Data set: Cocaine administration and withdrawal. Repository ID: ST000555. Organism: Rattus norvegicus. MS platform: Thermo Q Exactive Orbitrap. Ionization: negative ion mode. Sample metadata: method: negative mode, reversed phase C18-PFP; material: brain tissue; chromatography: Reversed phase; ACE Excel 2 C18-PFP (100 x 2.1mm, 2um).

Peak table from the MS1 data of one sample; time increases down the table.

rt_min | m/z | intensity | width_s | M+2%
4.12 | 976.4 | 6.2e4 | 2 | 9
4.12 | 444.3 | 4.0e4 | 2 | -
4.13 | 283.2 | 2.7e5 | 2 | 2
4.18 | 393.2 | 4.2e5 | 2 | 8
4.18 | 444.3 | 8.8e4 | 2 | -
4.18 | 196.2 | 6.0e4 | 2 | -
4.18 | 415.3 | 5.7e4 | 2 | -
4.22 | 446.3 | 4.3e4 | 2 | 10
4.26 | 395.2 | 1.0e5 | 2 | 10
4.36 | 745.2 | 4.1e4 | 3 | -
4.40 | 285.3 | 5.6e5 | 2 | 3
4.40 | 142.2 | 6.3e4 | 2 | -
4.40 | 307.2 | 4.8e4 | 2 | -
4.46 | 309.3 | 1.1e5 | 2 | -
4.46 | 444.2 | 6.4e4 | 2 | -
4.46 | 471.3 | 5.9e4 | 2 | -
4.51 | 471.4 | 9.5e4 | 2 | 6
4.54 | 333.2 | 2.4e5 | 2 | 4
4.61 | 157.1 | 5.8e4 | 2 | -
4.62 | 335.2 | 9.3e4 | 2 | 8
4.65 | 293.2 | 6.2e5 | 2 | 3
4.65 | 377.0 | 4.7e4 | 2 | -
4.67 | 311.3 | 1.1e6 | 2 | 3
4.67 | 333.2 | 1.0e5 | 2 | -
4.67 | 155.1 | 8.2e4 | 2 | -
4.68 | 243.1 | 2.0e5 | 2 | 3
4.70 | 305.1 | 7.8e4 | 2 | -
4.71 | 335.3 | 6.8e4 | 2 | -
4.73 | 377.2 | 1.3e5 | 2 | 9
4.73 | 357.2 | 5.6e4 | 2 | -
4.74 | 422.3 | 5.4e4 | 2 | -
4.80 | 359.3 | 5.2e4 | 2 | -
4.81 | 380.0 | 1.1e5 | 2 | -
4.81 | 382.0 | 6.1e4 | 2 | -
4.82 | 422.3 | 1.0e5 | 2 | 10
4.86 | 999.8 | 5.0e4 | 2 | -
4.86 | 313.3 | 4.0e5 | 2 | 3
4.86 | 541.3 | 1.8e5 | 2 | 11
4.86 | 156.2 | 5.3e4 | 2 | -
4.87 | 277.2 | 6.0e4 | 2 | 8
4.88 | 361.3 | 1.1e5 | 2 | 5
4.88 | 287.2 | 4.8e4 | 2 | -
4.89 | 397.3 | 7.4e4 | 2 | -
4.90 | 190.2 | 7.1e6 | 1 | 1
4.90 | 189.3 | 1.3e6 | 2 | -
4.91 | 241.2 | 3.9e5 | 3 | 5
4.91 | 188.4 | 1.8e5 | 2 | -
4.93 | 297.2 | 7.0e4 | 2 | 11
4.93 | 171.1 | 5.2e4 | 2 | -
4.95 | 422.3 | 9.7e4 | 2 | 11
4.99 | 514.3 | 1.3e5 | 2 | 13
4.99 | 497.2 | 4.3e4 | 2 | -
5.00 | 379.3 | 3.7e6 | 2 | 8
5.00 | 781.3 | 2.2e5 | 2 | 23
5.00 | 243.2 | 1.7e5 | 2 | -
5.00 | 760.0 | 9.9e4 | 2 | 10
5.00 | 401.3 | 5.9e4 | 2 | -
5.01 | 241.2 | 2.6e5 | 2 | -
5.01 | 444.9 | 6.6e4 | 2 | -
5.02 | 407.4 | 7.5e5 | 2 | 5
5.02 | 809.4 | 6.9e4 | 1 | 15
5.02 | 491.0 | 7.7e4 | 2 | 13
5.02 | 837.6 | 5.7e4 | 1 | 12
5.03 | 279.2 | 5.5e4 | 2 | -
5.03 | 267.1 | 4.2e4 | 2 | -
5.04 | 223.2 | 9.1e4 | 2 | -
5.05 | 243.2 | 1.1e6 | 2 | 2
5.06 | 269.2 | 2.1e5 | 5 | -
5.06 | 316.1 | 5.2e4 | 2 | -
5.07 | 221.2 | 1.8e6 | 2 | -
5.08 | 277.2 | 5.0e5 | 2 | -
5.08 | 197.2 | 1.3e5 | 2 | -
5.08 | 255.3 | 9.2e4 | 2 | -
5.08 | 327.3 | 7.1e4 | 2 | -
5.10 | 249.1 | 2.2e5 | 2 | -
5.11 | 315.3 | 4.6e4 | 2 | -
5.12 | 241.3 | 1.3e5 | 2 | -
5.13 | 317.1 | 2.5e5 | 2 | -
5.13 | 659.3 | 8.1e4 | 2 | -
5.13 | 681.2 | 6.1e4 | 2 | -
5.14 | 271.3 | 3.5e5 | 3 | 4
5.14 | 635.3 | 3.9e5 | 2 | 7
5.14 | 295.2 | 2.2e5 | 3 | -
5.14 | 657.3 | 1.5e5 | 2 | -
5.16 | 457.4 | 4.2e4 | 2 | -
5.16 | 223.1 | 2.3e6 | 2 | -
5.16 | 391.3 | 1.5e5 | 1 | 9
5.16 | 470.5 | 4.8e4 | 1 | -
5.17 | 247.1 | 1.2e7 | 1 | 2
5.17 | 363.2 | 1.0e6 | 1 | 7
5.17 | 211.2 | 2.5e5 | 1 | -
5.17 | 494.9 | 2.2e5 | 2 | 17
5.17 | 293.1 | 1.2e5 | 3 | -
5.17 | 199.2 | 1.3e6 | 2 | 1
5.17 | 494.4 | 8.2e4 | 2 | -
5.17 | 292.9 | 7.8e4 | 1 | -
5.18 | 661.3 | 3.1e5 | 2 | 7
5.18 | 683.3 | 1.4e5 | 2 | 8
5.18 | 330.3 | 4.7e4 | 3 | -
5.19 | 285.2 | 5.3e4 | 2 | -
5.19 | 445.2 | 7.8e4 | 2 | -
5.21 | 397.1 | 5.9e4 | 3 | -
5.21 | 872.6 | 5.2e4 | 2 | -
5.22 | 265.2 | 8.8e4 | 2 | -
5.22 | 261.2 | 7.4e4 | 2 | -
5.22 | 270.9 | 6.3e4 | 2 | -
5.23 | 225.2 | 6.6e6 | 2 | 1
5.23 | 297.3 | 5.7e5 | 2 | -
5.23 | 286.3 | 7.7e4 | 2 | -
5.23 | 663.3 | 5.2e4 | 2 | -
5.23 | 381.0 | 4.8e4 | 2 | -
5.24 | 249.2 | 1.4e7 | 2 | 2
5.24 | 498.8 | 3.7e5 | 2 | -
5.24 | 294.8 | 1.5e5 | 2 | -
5.24 | 273.2 | 9.4e4 | 2 | -
5.24 | 474.7 | 9.3e4 | 2 | -
5.24 | 501.2 | 7.7e4 | 2 | -
5.24 | 441.4 | 5.3e4 | 2 | -
5.24 | 237.2 | 1.1e5 | 2 | -
5.24 | 438.7 | 7.1e4 | 2 | -
5.25 | 213.2 | 1.4e7 | 2 | 1
5.25 | 299.3 | 1.1e6 | 2 | 3
5.25 | 426.9 | 1.7e5 | 2 | -
5.25 | 258.8 | 9.1e4 | 2 | -
5.25 | 462.5 | 6.2e4 | 3 | -
5.25 | 426.3 | 5.4e4 | 3 | -
5.26 | 385.0 | 5.8e4 | 2 | -
5.27 | 275.2 | 3.1e6 | 2 | 2
5.27 | 399.1 | 9.8e4 | 2 | -
5.27 | 263.2 | 6.1e4 | 3 | -
5.27 | 233.2 | 6.0e4 | 2 | -
5.27 | 895.0 | 4.8e4 | 2 | -
5.28 | 394.9 | 4.8e4 | 2 | 23
5.28 | 251.2 | 3.9e6 | 2 | -
5.28 | 311.2 | 6.0e5 | 2 | 7
5.28 | 287.3 | 4.4e4 | 2 | -
5.28 | 542.2 | 4.1e4 | 2 | -
5.29 | 239.2 | 1.1e6 | 2 | -
5.29 | 617.3 | 5.9e5 | 1 | -
5.29 | 291.3 | 4.9e4 | 1 | -
5.30 | 886.7 | 8.5e4 | 6 | -
5.30 | 518.3 | 4.5e4 | 1 | -
5.30 | 254.4 | 3.0e6 | 1 | 2
5.30 | 593.3 | 4.6e5 | 2 | -
5.30 | 888.2 | 6.9e4 | 5 | -
5.31 | 227.2 | 1.1e7 | 2 | 2
5.31 | 273.0 | 6.9e4 | 2 | -
5.31 | 660.5 | 1.1e5 | 2 | -
5.31 | 632.8 | 6.0e4 | 2 | -
5.31 | 810.5 | 4.8e4 | 3 | -
5.31 | 456.0 | 4.4e4 | 1 | -
5.31 | 682.9 | 4.2e4 | 1 | -
5.31 | 848.3 | 4.2e4 | 6 | -
5.32 | 301.2 | 2.9e7 | 2 | 2
5.32 | 277.2 | 1.8e7 | 2 | 2
5.32 | 601.8 | 4.2e5 | 2 | -
5.32 | 579.9 | 3.1e5 | 2 | -
5.32 | 569.4 | 2.5e5 | 2 | -
5.32 | 323.0 | 2.0e5 | 2 | -
5.32 | 346.7 | 1.4e5 | 2 | -
5.32 | 504.3 | 1.0e5 | 3 | -
5.32 | 605.0 | 6.3e4 | 1 | -
5.32 | 385.1 | 5.7e4 | 2 | -
5.32 | 660.4 | 5.4e4 | 4 | -
5.33 | 554.7 | 4.3e5 | 2 | -
5.33 | 322.5 | 8.9e4 | 3 | -
5.33 | 633.0 | 6.6e4 | 2 | -
5.33 | 480.7 | 4.0e4 | 3 | -
5.33 | 530.9 | 1.1e6 | 3 | -
5.33 | 325.2 | 6.3e5 | 2 | -
5.33 | 265.3 | 2.0e5 | 3 | -
5.33 | 529.7 | 1.9e5 | 2 | -
5.33 | 887.7 | 1.2e5 | 4 | -
5.34 | 253.2 | 8.3e7 | 2 | 2
5.34 | 506.9 | 1.4e7 | 2 | 5
5.34 | 298.9 | 8.9e5 | 2 | -
5.34 | 324.4 | 1.3e5 | 2 | -
5.34 | 585.1 | 5.9e4 | 2 | -
5.34 | 849.3 | 5.0e4 | 5 | -
5.34 | 337.3 | 4.1e4 | 4 | -
5.35 | 619.3 | 7.7e5 | 2 | 12
5.35 | 847.4 | 8.2e4 | 9 | -
5.35 | 759.7 | 6.2e4 | 5 | -
5.35 | 446.4 | 4.9e4 | 2 | -
5.35 | 447.5 | 4.5e4 | 3 | -
5.35 | 365.4 | 4.4e4 | 3 | -
5.35 | 700.5 | 4.2e4 | 2 | -
5.35 | 899.7 | 4.2e4 | 3 | -
5.35 | 241.3 | 4.7e6 | 2 | 2
5.35 | 595.3 | 1.7e6 | 2 | 6
5.35 | 495.0 | 7.6e5 | 1 | -
5.35 | 889.3 | 9.1e4 | 4 | -
5.36 | 873.4 | 2.7e5 | 2 | -
5.36 | 520.1 | 6.4e4 | 3 | -
5.37 | 315.3 | 7.7e4 | 1 | -
5.37 | 327.3 | 4.1e6 | 2 | -
5.37 | 630.9 | 2.5e5 | 2 | -
5.37 | 520.6 | 1.6e5 | 2 | -
5.37 | 533.0 | 9.4e4 | 2 | -
5.37 | 544.9 | 5.7e4 | 2 | -
